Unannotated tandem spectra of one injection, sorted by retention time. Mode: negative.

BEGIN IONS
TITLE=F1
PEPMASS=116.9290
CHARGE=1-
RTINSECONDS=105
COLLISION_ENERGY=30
116.9290 999
99.9262 17
73.0298 13
END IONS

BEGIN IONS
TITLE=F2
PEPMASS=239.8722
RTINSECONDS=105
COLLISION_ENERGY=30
239.8705 999
227.0220 189
157.9520 204
129.1205 184
104.0424 184
60.8882 211
END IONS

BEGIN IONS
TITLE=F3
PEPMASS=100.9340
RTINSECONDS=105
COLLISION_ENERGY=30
100.9341 628
73.0298 999
59.0141 205
57.0347 222
END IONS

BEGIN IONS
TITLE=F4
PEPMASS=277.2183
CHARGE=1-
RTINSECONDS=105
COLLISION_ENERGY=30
277.2169 999
88.4768 766
64.5181 824
59.1406 679
END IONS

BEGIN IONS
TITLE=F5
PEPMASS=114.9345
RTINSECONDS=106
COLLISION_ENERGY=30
114.9345 999
102.9893 116
44.9985 99
END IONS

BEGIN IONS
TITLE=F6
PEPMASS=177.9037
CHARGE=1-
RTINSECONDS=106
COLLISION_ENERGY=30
177.9034 999
173.2632 395
147.5917 521
82.5239 358
81.2128 374
73.9045 361
44.1809 367
43.3916 336
40.5676 436
END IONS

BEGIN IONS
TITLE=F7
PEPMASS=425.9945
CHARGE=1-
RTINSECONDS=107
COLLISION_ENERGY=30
358.8391 600
312.0118 999
206.1532 645
158.9796 884
93.8651 497
END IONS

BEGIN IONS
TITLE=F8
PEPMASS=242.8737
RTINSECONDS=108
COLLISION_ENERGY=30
242.8726 999
137.5893 170
124.0505 177
121.9220 162
76.4372 157
53.8088 193
END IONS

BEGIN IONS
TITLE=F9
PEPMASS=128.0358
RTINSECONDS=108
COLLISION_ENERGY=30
128.0358 999
80.0171 226
END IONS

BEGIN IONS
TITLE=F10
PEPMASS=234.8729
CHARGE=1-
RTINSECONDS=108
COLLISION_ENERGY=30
234.8736 999
231.7768 115
143.6550 111
125.7939 102
53.3809 99
52.7770 103
END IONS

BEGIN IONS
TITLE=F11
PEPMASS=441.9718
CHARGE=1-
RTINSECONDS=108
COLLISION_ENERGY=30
327.9951 999
315.8558 584
154.7474 554
END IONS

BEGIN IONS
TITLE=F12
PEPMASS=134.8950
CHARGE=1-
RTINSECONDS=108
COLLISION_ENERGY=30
134.8952 999
79.0535 53
END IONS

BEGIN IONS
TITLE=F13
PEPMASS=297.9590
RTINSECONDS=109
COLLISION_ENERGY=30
256.9216 951
249.3809 999
125.6073 978
100.3522 805
85.2826 894
END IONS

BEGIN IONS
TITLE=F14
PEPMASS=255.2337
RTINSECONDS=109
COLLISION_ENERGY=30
255.2344 999
75.5739 209
END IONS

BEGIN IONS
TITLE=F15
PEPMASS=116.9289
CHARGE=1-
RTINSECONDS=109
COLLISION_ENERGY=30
116.9290 999
99.9262 21
73.0298 13
END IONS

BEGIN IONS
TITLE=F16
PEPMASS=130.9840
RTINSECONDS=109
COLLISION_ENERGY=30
102.9894 999
68.9986 222
46.0442 250
END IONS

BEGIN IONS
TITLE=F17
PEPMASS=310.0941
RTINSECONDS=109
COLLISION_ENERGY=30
210.6510 934
181.4799 868
160.0414 999
75.9820 963
68.4050 845
END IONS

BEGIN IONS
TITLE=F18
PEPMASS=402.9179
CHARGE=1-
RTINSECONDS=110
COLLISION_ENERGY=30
194.5684 432
174.9569 999
80.9420 430
76.3466 397
75.0411 462
END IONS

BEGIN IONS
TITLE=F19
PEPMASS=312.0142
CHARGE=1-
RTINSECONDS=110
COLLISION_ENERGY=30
312.0137 126
238.0127 170
230.0332 55
220.0036 59
217.9887 56
198.0330 141
181.0071 40
158.9970 68
157.9951 999
139.9850 43
55.9436 28
END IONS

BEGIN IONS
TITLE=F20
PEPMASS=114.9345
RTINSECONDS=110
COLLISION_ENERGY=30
114.9346 999
102.9893 148
47.0223 70
END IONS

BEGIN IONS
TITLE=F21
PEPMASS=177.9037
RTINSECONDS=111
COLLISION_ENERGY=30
177.9040 999
150.6258 627
83.8837 655
74.8474 580
72.5859 529
55.0276 576
52.7235 654
END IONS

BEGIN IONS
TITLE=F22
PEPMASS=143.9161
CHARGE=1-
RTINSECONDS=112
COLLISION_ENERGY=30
143.9165 218
99.9262 999
87.4742 63
86.6921 71
65.7724 73
46.7324 75
END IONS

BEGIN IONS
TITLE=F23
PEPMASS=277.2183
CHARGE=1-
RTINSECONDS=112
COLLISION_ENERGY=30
277.2187 999
211.3244 571
170.0952 552
90.1011 541
60.5787 619
END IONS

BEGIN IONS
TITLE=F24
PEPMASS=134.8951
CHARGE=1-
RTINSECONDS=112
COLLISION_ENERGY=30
134.8952 999
92.0257 14
END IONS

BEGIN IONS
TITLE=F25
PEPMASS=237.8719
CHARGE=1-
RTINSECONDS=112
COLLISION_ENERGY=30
237.8718 999
192.8707 137
181.8325 124
53.0578 132
END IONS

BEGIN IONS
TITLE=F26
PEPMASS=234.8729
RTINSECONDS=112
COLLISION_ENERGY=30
234.8740 999
200.1835 140
190.9794 153
149.1121 151
147.8164 163
62.9408 141
50.0569 173
END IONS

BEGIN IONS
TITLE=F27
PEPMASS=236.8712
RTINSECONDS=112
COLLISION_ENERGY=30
236.8725 999
165.3055 258
79.9751 250
END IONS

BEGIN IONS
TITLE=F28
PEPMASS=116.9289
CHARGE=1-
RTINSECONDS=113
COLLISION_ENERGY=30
116.9290 999
99.9261 21
73.0298 14
END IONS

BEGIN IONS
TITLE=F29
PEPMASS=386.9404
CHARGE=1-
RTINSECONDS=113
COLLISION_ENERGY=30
204.0011 377
158.9788 999
97.9003 362
64.0410 390
END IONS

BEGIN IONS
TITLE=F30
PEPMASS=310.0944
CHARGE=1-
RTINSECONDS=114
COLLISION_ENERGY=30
217.4662 862
195.8979 910
168.6150 837
159.1796 777
86.4607 861
81.4612 999
74.4051 832
65.4408 932
64.0450 829
END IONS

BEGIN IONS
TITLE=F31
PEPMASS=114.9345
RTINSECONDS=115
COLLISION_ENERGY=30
114.9346 999
102.9894 122
86.9946 133
77.8730 79
71.0149 76
END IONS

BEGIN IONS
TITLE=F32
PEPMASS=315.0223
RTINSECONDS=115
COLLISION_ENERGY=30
236.3459 847
220.5534 927
156.1193 999
79.7904 998
65.2655 900
51.8911 833
END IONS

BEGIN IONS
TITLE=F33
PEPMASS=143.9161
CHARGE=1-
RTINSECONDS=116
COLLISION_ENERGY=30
143.9161 291
99.9261 999
71.0142 26
END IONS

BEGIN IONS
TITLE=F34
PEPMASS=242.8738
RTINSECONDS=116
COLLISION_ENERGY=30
242.8734 999
158.7630 271
137.1835 268
79.1305 222
76.2788 251
53.5732 256
50.6883 229
END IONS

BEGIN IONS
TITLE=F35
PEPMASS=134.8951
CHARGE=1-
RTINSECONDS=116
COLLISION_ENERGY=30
134.8951 999
54.0335 72
END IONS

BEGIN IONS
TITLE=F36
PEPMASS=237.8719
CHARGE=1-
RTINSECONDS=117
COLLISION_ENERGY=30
237.8721 999
228.0561 156
131.2729 156
55.8354 191
51.5749 160
END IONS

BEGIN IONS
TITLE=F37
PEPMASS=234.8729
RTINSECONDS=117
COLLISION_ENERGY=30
234.8735 999
231.0541 209
END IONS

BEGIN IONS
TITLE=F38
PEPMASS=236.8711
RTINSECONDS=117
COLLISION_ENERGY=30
236.8714 999
215.2356 158
98.0247 152
76.0844 188
END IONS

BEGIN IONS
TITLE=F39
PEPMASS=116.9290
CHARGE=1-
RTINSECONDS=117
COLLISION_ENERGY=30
116.9290 999
99.9261 21
73.0298 13
END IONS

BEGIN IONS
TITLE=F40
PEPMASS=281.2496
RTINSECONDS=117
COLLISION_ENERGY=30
281.2475 999
133.9403 168
72.6536 187
68.7186 176
END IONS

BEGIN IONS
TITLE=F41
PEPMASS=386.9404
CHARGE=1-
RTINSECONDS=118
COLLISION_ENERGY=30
339.7462 258
214.4144 287
158.9790 999
149.0548 285
127.6820 299
67.3228 257
56.7395 260
END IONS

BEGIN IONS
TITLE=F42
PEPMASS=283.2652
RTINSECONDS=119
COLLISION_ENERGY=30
283.2661 999
267.3796 217
207.1467 206
168.8731 211
60.1574 219
END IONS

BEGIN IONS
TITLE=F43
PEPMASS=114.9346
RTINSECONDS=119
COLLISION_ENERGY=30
114.9345 999
102.9893 185
99.0558 79
86.9006 72
44.9985 129
END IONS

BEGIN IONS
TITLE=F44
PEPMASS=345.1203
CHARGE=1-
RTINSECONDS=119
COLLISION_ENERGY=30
192.5086 999
166.5531 883
130.6903 842
103.2330 922
90.1354 937
87.9740 960
77.9580 845
57.2904 910
END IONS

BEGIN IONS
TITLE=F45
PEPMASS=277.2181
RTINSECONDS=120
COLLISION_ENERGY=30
277.2197 999
175.7095 407
163.2888 387
139.0126 385
88.3335 398
71.3255 401
55.7244 414
END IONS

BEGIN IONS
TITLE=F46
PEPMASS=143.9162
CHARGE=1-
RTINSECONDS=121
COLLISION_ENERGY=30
143.9165 297
99.9262 999
94.0769 73
66.9142 83
END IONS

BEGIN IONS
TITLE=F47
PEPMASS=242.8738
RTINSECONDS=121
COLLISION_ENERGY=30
242.8741 999
139.0247 200
85.5425 192
80.2924 208
END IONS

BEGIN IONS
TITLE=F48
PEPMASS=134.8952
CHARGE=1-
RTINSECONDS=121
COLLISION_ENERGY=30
134.8953 999
81.0981 58
END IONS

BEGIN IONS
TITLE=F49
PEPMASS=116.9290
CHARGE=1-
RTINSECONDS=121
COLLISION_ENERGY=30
116.9290 999
99.9261 18
73.0299 15
END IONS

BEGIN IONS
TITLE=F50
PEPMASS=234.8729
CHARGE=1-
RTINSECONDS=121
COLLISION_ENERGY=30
234.8725 999
213.1541 217
152.8691 195
85.2470 188
74.1545 189
70.7913 157
70.7784 172
50.4316 198
END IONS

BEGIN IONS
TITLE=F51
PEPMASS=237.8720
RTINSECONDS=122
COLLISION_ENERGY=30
237.8716 999
200.9070 160
83.9732 186
END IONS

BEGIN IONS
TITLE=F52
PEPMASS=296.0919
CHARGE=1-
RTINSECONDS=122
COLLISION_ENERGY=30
206.9569 875
175.7831 742
99.2500 869
93.7220 767
69.5700 999
69.3834 755
54.0853 795
END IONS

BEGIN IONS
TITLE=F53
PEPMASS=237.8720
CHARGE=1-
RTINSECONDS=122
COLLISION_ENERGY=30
176.0017 999
END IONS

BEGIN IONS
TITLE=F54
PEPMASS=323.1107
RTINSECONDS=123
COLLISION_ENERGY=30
204.0152 889
69.9840 788
60.4798 741
60.2326 999
END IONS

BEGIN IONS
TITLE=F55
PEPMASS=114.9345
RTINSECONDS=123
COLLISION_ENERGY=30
114.9345 999
102.9893 205
85.0443 64
44.9984 99
END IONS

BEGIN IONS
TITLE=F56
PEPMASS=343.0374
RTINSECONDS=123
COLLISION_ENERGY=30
343.0379 999
139.9511 141
104.2952 150
59.8139 131
59.8102 135
END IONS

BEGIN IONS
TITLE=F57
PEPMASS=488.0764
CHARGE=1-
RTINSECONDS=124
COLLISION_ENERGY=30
464.4755 960
234.3772 924
111.2309 903
66.7025 974
55.6740 999
END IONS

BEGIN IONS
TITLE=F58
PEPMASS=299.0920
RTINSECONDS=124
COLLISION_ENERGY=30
176.0827 974
117.8636 821
93.8804 975
91.0322 881
53.0429 999
END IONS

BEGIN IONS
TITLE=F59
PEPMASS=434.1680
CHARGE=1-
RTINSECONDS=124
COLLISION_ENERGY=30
404.6959 834
157.6596 872
126.8937 930
120.1814 989
77.8592 999
END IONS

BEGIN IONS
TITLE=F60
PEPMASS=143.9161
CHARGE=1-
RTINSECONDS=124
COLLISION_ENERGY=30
143.9160 289
99.9262 999
END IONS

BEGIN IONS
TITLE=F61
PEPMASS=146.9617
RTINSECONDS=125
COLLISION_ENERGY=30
142.5567 463
118.9670 999
102.9348 609
59.0144 530
55.1955 460
51.3727 519
50.3332 413
41.8417 432
END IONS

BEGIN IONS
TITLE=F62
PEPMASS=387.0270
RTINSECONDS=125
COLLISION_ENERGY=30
364.6640 453
341.4750 441
188.6755 369
159.9539 359
158.9790 999
153.2441 379
83.7580 435
END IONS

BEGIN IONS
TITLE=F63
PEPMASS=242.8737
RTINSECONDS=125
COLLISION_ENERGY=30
242.8737 999
212.2366 235
183.9979 217
54.9308 225
END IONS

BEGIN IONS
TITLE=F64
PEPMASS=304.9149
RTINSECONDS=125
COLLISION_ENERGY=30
174.9565 644
161.0459 999
131.2690 326
74.0264 286
60.6988 334
END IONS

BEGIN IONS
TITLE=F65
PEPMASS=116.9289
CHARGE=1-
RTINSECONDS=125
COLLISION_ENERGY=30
116.9290 999
99.9261 20
73.0299 11
END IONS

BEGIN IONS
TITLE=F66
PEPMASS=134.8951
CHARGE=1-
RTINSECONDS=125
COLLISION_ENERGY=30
134.8952 999
81.9417 45
73.6631 39
63.1939 41
END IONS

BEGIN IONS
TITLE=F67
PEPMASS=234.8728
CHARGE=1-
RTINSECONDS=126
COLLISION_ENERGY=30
234.8726 999
229.3581 161
121.0708 197
73.6078 170
70.7090 159
59.2340 159
END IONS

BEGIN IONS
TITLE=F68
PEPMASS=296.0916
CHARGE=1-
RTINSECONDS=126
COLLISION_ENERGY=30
220.8949 999
60.9603 884
END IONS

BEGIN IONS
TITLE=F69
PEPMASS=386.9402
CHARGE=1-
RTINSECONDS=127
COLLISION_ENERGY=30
201.2069 436
158.9793 999
144.7533 444
130.7335 514
75.1536 492
69.3716 459
55.0233 468
END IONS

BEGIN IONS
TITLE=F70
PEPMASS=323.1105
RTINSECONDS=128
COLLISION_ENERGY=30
274.4785 939
70.6598 896
67.6734 864
64.4885 999
END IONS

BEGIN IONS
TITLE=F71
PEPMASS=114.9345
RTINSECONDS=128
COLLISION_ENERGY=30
114.9347 999
102.9891 211
97.9313 74
82.0587 72
44.9987 81
40.0494 75
END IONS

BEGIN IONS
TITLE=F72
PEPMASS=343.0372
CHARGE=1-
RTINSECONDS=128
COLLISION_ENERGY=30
343.0380 999
338.4988 326
201.9263 273
188.3521 269
142.6157 274
104.7569 288
79.1364 264
76.2346 297
END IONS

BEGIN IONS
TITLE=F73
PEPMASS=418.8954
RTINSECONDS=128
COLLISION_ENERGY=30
341.4677 391
246.6646 403
174.9563 999
119.6204 377
97.7668 445
85.9833 465
81.6047 552
63.8784 406
50.2161 384
END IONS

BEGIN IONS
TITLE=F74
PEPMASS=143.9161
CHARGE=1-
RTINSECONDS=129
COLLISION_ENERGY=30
143.9161 291
100.9343 25
100.9270 30
99.9262 999
END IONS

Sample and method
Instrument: Thermo Orbitrap Exploris 120
Preparation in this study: Milk culture extracted with methanol and methyl tert-butyl ether, filtered 0.22 um; reversed-phase UHPLC (HSS T3) on Orbitrap, full scan m/z 70-1050, positive and negative ESI; Compound Discoverer.
Treatment: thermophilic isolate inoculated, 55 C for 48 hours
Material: sterilized milk culture
Group: thermophile
Strain: isolate BR2
Method: negative ion mode
Dataset: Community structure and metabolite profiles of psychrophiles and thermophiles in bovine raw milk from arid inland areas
